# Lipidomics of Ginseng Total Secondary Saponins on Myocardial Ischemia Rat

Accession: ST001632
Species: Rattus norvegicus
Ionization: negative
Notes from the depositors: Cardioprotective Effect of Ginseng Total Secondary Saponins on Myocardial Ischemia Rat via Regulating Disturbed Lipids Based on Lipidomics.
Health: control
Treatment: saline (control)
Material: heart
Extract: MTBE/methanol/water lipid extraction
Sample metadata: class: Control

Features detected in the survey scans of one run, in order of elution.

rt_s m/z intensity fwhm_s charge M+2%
782 833.762 2.4e3 5 - -
782 832.036 2.3e3 6 3 -
782 832.087 2.3e3 5 3 -
783 968.582 1.2e4 8 1 -
783 743.606 7.1e3 7 - -
783 427.829 6.6e3 5 - -
783 630.486 5.8e3 5 - -
783 429.311 5.0e3 5 - -
783 832.970 2.1e3 6 2 -
784 681.511 7.8e3 5 - -
784 885.643 6.7e3 7 - -
784 769.623 3.6e3 5 - -
785 778.559 7.8e3 10 - -
785 930.547 5.5e3 14 - -
785 741.526 3.5e3 10 - -
785 849.467 3.5e3 33 - -
785 830.568 3.1e3 10 - -
785 858.559 2.6e3 7 - -
786 627.531 9.5e3 6 - -
786 866.590 7.8e3 4 - -
786 885.548 6.5e3 19 - -
786 872.561 4.2e3 9 - -
787 590.551 1.1e4 6 - -
787 762.506 8.2e3 18 - -
787 859.653 3.7e3 5 - -
788 816.575 1.1e4 6 - -
788 820.606 9.9e3 6 1 -
788 805.645 9.9e3 4 1 -
788 828.514 9.9e3 9 1 -
788 842.589 8.5e3 6 1 -
788 808.584 5.6e3 11 1 -
788 792.539 5.5e3 9 - -
788 910.652 5.1e3 4 - -
788 740.523 5.0e3 10 - -
788 628.525 3.3e3 6 - -
788 807.548 2.9e3 4 - -
789 884.638 1.1e4 10 - -
789 914.608 5.3e3 7 - -
789 854.571 4.9e3 6 - -
790 838.556 1.1e4 7 1 -
790 739.508 2.8e3 10 - -
791 408.821 7.6e3 5 - -
791 875.684 5.0e3 5 - -
792 662.571 7.2e3 11 - -
793 737.556 6.0e3 6 1 -
794 759.557 8.3e3 5 - -
794 869.673 8.1e3 5 1 -
794 421.829 6.7e3 5 - -
794 979.633 5.9e3 5 - -
794 805.408 3.5e3 5 - -
794 744.419 2.7e3 6 - -
794 733.566 2.6e3 5 1 -
795 822.600 8.2e3 8 - -
795 847.652 7.3e3 4 - -
795 578.551 6.1e3 3 - -
795 833.630 5.2e3 5 - -
795 656.582 3.6e3 5 - -
796 639.519 1.0e4 8 - -
796 906.634 1.0e4 4 - -
796 872.616 9.2e3 6 1 -
796 846.600 8.7e3 5 1 -
796 706.524 5.8e3 5 - -
796 750.531 5.8e3 7 - -
796 923.505 5.0e3 25 - -
796 894.546 3.6e3 16 - -
796 861.545 2.2e3 7 - -
796 1186.828 2.0e3 7 - -
797 604.567 9.9e3 5 - -
797 758.569 9.5e3 6 1 -
797 640.544 4.2e3 6 - -
797 859.693 3.6e3 5 - -
797 902.513 2.9e3 5 - -
798 873.669 6.3e3 5 - -
798 634.577 6.1e3 4 - -
798 495.354 4.2e3 4 - -
798 991.681 3.8e3 5 - -
798 689.504 2.9e3 6 - -
798 851.562 2.7e3 4 - -
798 733.592 2.4e3 6 - -
800 738.506 5.4e3 25 - -
800 857.607 3.8e3 10 1 -
801 847.644 8.6e3 9 - -
801 870.668 6.1e3 6 - -
801 857.201 2.0e3 10 - -
801 831.869 2.0e3 4 - -
802 771.637 9.4e3 8 1 -
802 415.834 9.4e3 5 - -
802 1199.751 7.9e3 5 - -
802 983.607 7.2e3 5 - -
802 449.823 6.7e3 6 - -
802 916.639 4.8e3 8 - -
802 858.708 2.2e3 6 - -
802 857.898 1.3e3 7 - -
803 886.653 1.0e4 8 1 -
803 889.616 8.3e3 6 1 -
803 912.669 6.8e3 6 - -
803 1035.622 5.9e3 5 - -
803 797.653 5.1e3 6 - -
803 901.592 1.7e3 9 - -
804 883.689 1.0e4 7 1 -
